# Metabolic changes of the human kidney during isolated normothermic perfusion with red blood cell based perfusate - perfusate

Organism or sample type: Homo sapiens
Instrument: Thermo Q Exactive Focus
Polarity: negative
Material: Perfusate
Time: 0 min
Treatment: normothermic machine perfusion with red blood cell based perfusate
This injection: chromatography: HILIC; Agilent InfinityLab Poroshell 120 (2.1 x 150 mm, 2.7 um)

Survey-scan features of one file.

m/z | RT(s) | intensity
89.000 | 324 | 1.6e5
239.103 | 324 | 6.1e4
213.004 | 325 | 1.3e5
144.066 | 325 | 3.7e4
172.088 | 325 | 1.5e5
162.914 | 325 | 4.5e4
187.111 | 325 | 4.0e4
91.031 | 325 | 3.9e4
186.012 | 325 | 3.3e4
89.002 | 325 | 2.7e5
214.946 | 325 | 9.0e4
145.050 | 325 | 5.6e4
131.061 | 325 | 4.9e4
207.048 | 325 | 3.6e4
202.041 | 326 | 1.3e5
187.001 | 326 | 5.3e4
92.034 | 326 | 4.1e4
163.008 | 326 | 4.8e4
377.113 | 327 | 8.1e4
186.972 | 327 | 4.9e4
255.994 | 327 | 3.5e4
215.074 | 327 | 3.4e4
89.006 | 328 | 6.4e4
89.042 | 328 | 5.3e4
158.046 | 328 | 3.9e4
210.125 | 328 | 3.9e4
207.139 | 328 | 3.4e4
287.990 | 328 | 9.5e4
194.093 | 328 | 7.0e4
204.965 | 328 | 3.3e4
188.949 | 329 | 2.8e5
115.921 | 329 | 1.7e5
89.043 | 329 | 7.0e4
134.031 | 329 | 5.5e4
199.998 | 329 | 5.4e4
181.060 | 329 | 5.2e4
220.873 | 330 | 5.3e4
186.974 | 330 | 4.7e4
167.837 | 330 | 1.6e5
215.138 | 330 | 5.4e4
346.944 | 330 | 3.8e4
209.129 | 330 | 3.8e4
89.007 | 330 | 6.3e4
180.078 | 331 | 6.4e4
258.997 | 331 | 6.1e4
211.008 | 331 | 3.4e4
92.034 | 331 | 4.5e4
251.115 | 332 | 8.1e4
135.031 | 332 | 4.4e4
253.119 | 332 | 8.4e4
275.026 | 332 | 3.7e4
192.998 | 332 | 4.8e4
118.927 | 332 | 3.8e4
166.836 | 332 | 3.4e4
174.002 | 333 | 2.7e5
212.008 | 333 | 3.5e4
180.059 | 333 | 2.7e5
270.975 | 333 | 8.0e4
144.960 | 333 | 3.7e4
132.923 | 333 | 3.5e4
186.923 | 333 | 4.5e4
89.003 | 334 | 2.9e5
89.048 | 334 | 2.5e5
248.080 | 334 | 3.3e4
289.986 | 334 | 4.3e4
290.983 | 334 | 3.2e4
92.034 | 334 | 3.9e4
89.001 | 335 | 2.5e5
135.027 | 335 | 1.8e5
217.012 | 335 | 1.4e5
147.056 | 335 | 4.5e4
135.031 | 335 | 5.1e4
194.994 | 335 | 4.2e4
189.950 | 335 | 3.8e4
92.034 | 335 | 4.5e4
185.154 | 335 | 3.9e4
292.923 | 335 | 3.2e4
221.012 | 336 | 2.3e5
313.051 | 336 | 9.7e4
162.957 | 336 | 4.4e4
392.959 | 336 | 4.0e4
227.130 | 336 | 3.6e4
173.829 | 336 | 3.5e4
925.705 | 337 | 4.9e4
133.031 | 337 | 9.0e4
172.031 | 337 | 6.7e4
148.980 | 337 | 1.8e5
125.001 | 337 | 1.3e5
183.934 | 337 | 7.3e4
276.135 | 337 | 6.0e4
115.021 | 338 | 2.9e5
169.834 | 338 | 2.1e5
167.837 | 338 | 1.7e5
126.998 | 338 | 4.9e4
378.106 | 338 | 4.2e4
205.052 | 338 | 4.0e4
159.076 | 338 | 9.4e4
89.048 | 338 | 8.0e4
150.112 | 339 | 3.3e4
152.035 | 339 | 6.9e4
91.031 | 339 | 4.2e4
134.080 | 339 | 3.9e4
174.040 | 340 | 6.3e4
114.024 | 340 | 6.2e4
147.005 | 340 | 4.3e4
135.031 | 340 | 4.3e4
151.061 | 340 | 7.2e4
126.905 | 340 | 4.1e4
89.046 | 341 | 1.8e5
186.972 | 341 | 4.5e4
92.034 | 341 | 3.6e4
180.012 | 341 | 3.1e4
243.968 | 341 | 8.7e4
285.271 | 341 | 3.2e4
118.005 | 342 | 4.9e4
136.899 | 342 | 3.8e4
89.002 | 343 | 2.8e5
222.108 | 343 | 3.3e4
156.057 | 343 | 3.2e4
89.007 | 344 | 4.7e4
191.107 | 344 | 4.7e4
92.034 | 344 | 3.7e4
89.043 | 344 | 4.8e4
118.927 | 345 | 4.1e4
167.837 | 345 | 1.5e5
218.876 | 345 | 1.6e5
161.108 | 345 | 1.2e5
171.831 | 345 | 9.3e4
162.982 | 345 | 6.7e4
164.091 | 345 | 6.2e4
213.186 | 345 | 3.5e4
89.047 | 346 | 1.9e5
152.035 | 346 | 6.8e4
89.007 | 346 | 4.3e4
92.034 | 347 | 4.0e4
89.047 | 347 | 2.5e5
89.003 | 347 | 1.7e5
221.066 | 348 | 6.3e4
89.002 | 349 | 2.5e5
129.017 | 349 | 1.0e5
312.074 | 349 | 4.9e4
83.025 | 349 | 3.1e4
89.006 | 350 | 4.2e4
89.047 | 351 | 2.3e5
92.034 | 351 | 4.5e4
149.108 | 354 | 2.7e5
89.046 | 354 | 1.9e5
375.069 | 354 | 3.6e4
89.047 | 354 | 1.8e5
183.097 | 354 | 5.2e4
89.046 | 356 | 1.9e5
89.003 | 356 | 9.7e4
89.007 | 356 | 3.2e4
89.002 | 357 | 1.9e5
241.031 | 357 | 4.0e4
92.034 | 358 | 4.3e4
142.051 | 358 | 3.9e4
89.001 | 359 | 1.4e5
182.028 | 360 | 1.4e5
150.075 | 360 | 4.3e4
92.034 | 360 | 3.7e4
89.047 | 361 | 1.8e5
89.003 | 361 | 7.9e4
89.006 | 361 | 3.3e4
374.066 | 364 | 1.9e5
89.046 | 364 | 1.2e5
157.012 | 364 | 1.0e5
105.019 | 364 | 5.2e4
89.047 | 366 | 1.5e5
105.019 | 369 | 3.9e4
89.046 | 369 | 1.1e5
89.002 | 370 | 1.3e5
89.048 | 371 | 1.2e5
89.047 | 373 | 1.3e5
105.019 | 373 | 4.2e4
89.001 | 375 | 1.2e5
319.152 | 376 | 5.0e4
89.002 | 376 | 1.1e5
135.093 | 376 | 7.0e4
171.947 | 377 | 3.2e4
89.046 | 378 | 1.2e5
155.874 | 378 | 4.3e4
221.104 | 379 | 1.9e5
326.099 | 381 | 5.1e4
89.047 | 384 | 9.9e4
263.104 | 385 | 1.6e5
105.019 | 385 | 4.8e4
245.895 | 387 | 2.9e5
89.001 | 388 | 9.1e4
247.892 | 389 | 4.3e4
105.019 | 390 | 4.1e4
127.001 | 391 | 1.4e5
89.047 | 391 | 8.9e4
105.019 | 391 | 3.8e4
89.001 | 394 | 7.5e4
105.019 | 395 | 4.1e4
89.002 | 395 | 8.3e4
89.047 | 397 | 8.0e4
105.019 | 397 | 4.0e4
143.035 | 400 | 8.7e4
89.002 | 401 | 7.4e4
89.048 | 401 | 5.3e4
105.019 | 401 | 4.8e4
200.061 | 401 | 6.0e4
185.043 | 402 | 5.2e4
201.058 | 403 | 2.3e5
193.072 | 404 | 3.2e4
89.002 | 406 | 6.5e4
105.019 | 406 | 4.6e4
143.035 | 407 | 1.2e5
96.986 | 407 | 9.5e4
184.048 | 407 | 4.6e4
283.103 | 408 | 4.9e4
140.986 | 409 | 7.8e4
89.047 | 409 | 5.6e4
89.002 | 410 | 6.0e4
89.046 | 410 | 6.0e4
143.035 | 411 | 1.5e5
105.019 | 413 | 4.7e4
89.002 | 413 | 5.4e4
176.984 | 416 | 3.7e4
214.047 | 424 | 4.9e4
217.878 | 425 | 4.2e4
190.859 | 426 | 9.6e4
89.002 | 427 | 4.3e4
167.837 | 432 | 8.8e4
276.077 | 432 | 1.2e5
192.856 | 432 | 6.8e4
278.077 | 434 | 5.1e4
71.014 | 434 | 1.3e5
373.061 | 434 | 7.1e4
457.137 | 439 | 3.5e4
248.080 | 439 | 3.5e4
194.046 | 440 | 8.3e4
297.080 | 441 | 6.0e4
143.991 | 441 | 5.0e4
135.045 | 441 | 4.5e4
71.014 | 441 | 1.7e5
319.006 | 443 | 5.8e4
237.015 | 443 | 3.9e4
186.100 | 444 | 1.3e5
287.082 | 446 | 3.7e4
346.025 | 447 | 7.6e4
116.972 | 447 | 6.1e4
283.030 | 450 | 1.5e5
282.033 | 451 | 4.4e4
74.033 | 451 | 4.1e4
105.019 | 452 | 6.8e4
127.001 | 453 | 2.6e5
304.079 | 453 | 3.1e4
218.033 | 455 | 1.9e5
332.084 | 456 | 1.1e5
374.149 | 456 | 7.5e4
276.987 | 457 | 4.6e4
279.982 | 458 | 9.0e4
226.065 | 458 | 5.3e4
448.131 | 458 | 4.4e4
286.025 | 458 | 3.9e4
368.109 | 458 | 1.1e5
463.093 | 458 | 5.5e4
153.017 | 459 | 8.3e4
287.082 | 459 | 3.7e4
129.019 | 460 | 3.5e4
366.109 | 462 | 2.2e5
232.105 | 462 | 3.5e4
381.101 | 465 | 5.2e4
72.993 | 465 | 4.1e4
264.072 | 466 | 2.8e5
360.123 | 466 | 1.1e5
366.163 | 466 | 7.2e4
547.169 | 466 | 4.4e4
131.035 | 467 | 2.2e5
205.052 | 468 | 5.6e4
417.228 | 468 | 4.5e4
265.076 | 468 | 3.2e4
119.070 | 468 | 3.2e4
213.964 | 468 | 3.1e4
181.138 | 468 | 3.1e4
245.114 | 469 | 3.8e4
321.080 | 469 | 1.7e5
261.059 | 469 | 8.0e4
371.126 | 469 | 4.1e4
124.066 | 469 | 6.4e4
224.074 | 470 | 1.5e5
102.028 | 471 | 3.9e4
249.095 | 471 | 2.4e5
162.049 | 471 | 9.0e4
185.094 | 471 | 6.6e4
270.091 | 473 | 7.0e4
117.019 | 474 | 6.8e4
276.131 | 474 | 3.2e4
267.072 | 475 | 5.9e4
156.912 | 475 | 6.0e4
239.031 | 475 | 4.9e4
376.164 | 476 | 1.1e5
144.038 | 476 | 5.6e4
89.002 | 477 | 3.3e4
181.139 | 477 | 4.7e4
119.000 | 477 | 3.7e4
344.135 | 478 | 8.1e4
105.989 | 478 | 3.6e4
159.939 | 478 | 9.7e4
160.935 | 479 | 1.9e5
85.029 | 479 | 8.6e4
167.083 | 479 | 4.4e4
125.900 | 479 | 3.6e4
153.992 | 480 | 4.5e4
149.045 | 480 | 2.2e5
125.024 | 480 | 6.4e4
247.124 | 481 | 4.5e4
114.028 | 481 | 4.8e4
125.900 | 482 | 4.4e4
267.091 | 482 | 6.1e4
255.072 | 482 | 3.9e4
249.024 | 482 | 4.6e4
237.062 | 482 | 3.6e4
165.005 | 483 | 2.4e5
347.084 | 483 | 6.4e4
166.013 | 483 | 1.2e5
181.005 | 483 | 9.4e4
169.025 | 483 | 5.2e4
251.999 | 484 | 5.6e4
123.022 | 484 | 3.6e4
230.017 | 484 | 1.2e5
266.946 | 484 | 5.7e4
168.018 | 485 | 9.0e4
123.902 | 485 | 1.5e5
335.049 | 486 | 1.9e5
189.003 | 486 | 4.2e4
125.900 | 486 | 5.8e4
182.032 | 486 | 2.8e5
362.138 | 486 | 5.3e4
118.927 | 486 | 4.1e4
218.103 | 487 | 1.5e5
137.035 | 487 | 9.1e4
147.946 | 487 | 3.9e4
237.077 | 487 | 9.5e4
229.144 | 487 | 8.9e4
358.060 | 487 | 4.1e4
454.107 | 487 | 3.8e4
206.072 | 487 | 3.2e4
349.100 | 488 | 2.6e5
75.009 | 488 | 1.5e5
257.088 | 488 | 5.1e4
125.900 | 488 | 4.4e4
164.064 | 489 | 4.0e4
187.042 | 489 | 1.3e5
207.068 | 489 | 1.2e5
186.045 | 489 | 3.8e4
175.025 | 489 | 3.1e4
181.007 | 490 | 1.2e5
167.083 | 490 | 4.0e4
295.064 | 490 | 3.8e4
246.071 | 491 | 1.9e5
299.007 | 491 | 1.3e5
306.993 | 491 | 6.6e4
125.900 | 491 | 5.0e4
71.014 | 491 | 2.6e5
335.075 | 491 | 3.3e4
450.147 | 491 | 3.2e4
152.996 | 492 | 8.4e4
263.075 | 492 | 2.3e5
383.117 | 492 | 3.8e4
160.061 | 493 | 6.6e4
323.096 | 493 | 1.6e5
364.154 | 493 | 5.4e4
245.065 | 493 | 3.2e4
71.014 | 494 | 2.3e5
138.860 | 494 | 4.1e4
203.054 | 494 | 2.6e5
399.127 | 494 | 5.1e4
285.056 | 494 | 4.3e4
385.132 | 494 | 4.3e4
243.046 | 494 | 3.2e4
116.035 | 495 | 7.1e4
119.000 | 495 | 3.9e4
232.106 | 495 | 3.4e4
328.125 | 496 | 2.9e5
249.061 | 496 | 3.7e4
229.119 | 497 | 1.8e5
326.109 | 497 | 5.3e4
278.093 | 497 | 7.6e4
127.996 | 497 | 3.5e4
280.093 | 497 | 3.3e4
332.096 | 498 | 7.1e4
185.993 | 498 | 5.1e4
129.032 | 498 | 4.9e4
329.128 | 498 | 4.2e4
415.121 | 498 | 1.1e5
468.158 | 498 | 8.2e4
279.060 | 498 | 7.3e4
226.065 | 498 | 3.6e4
245.064 | 498 | 3.4e4
227.960 | 499 | 2.8e5
210.038 | 499 | 1.9e5
213.013 | 499 | 7.0e4
181.138 | 499 | 9.6e4
150.017 | 500 | 3.7e4
315.142 | 500 | 5.7e4
71.014 | 501 | 2.1e5
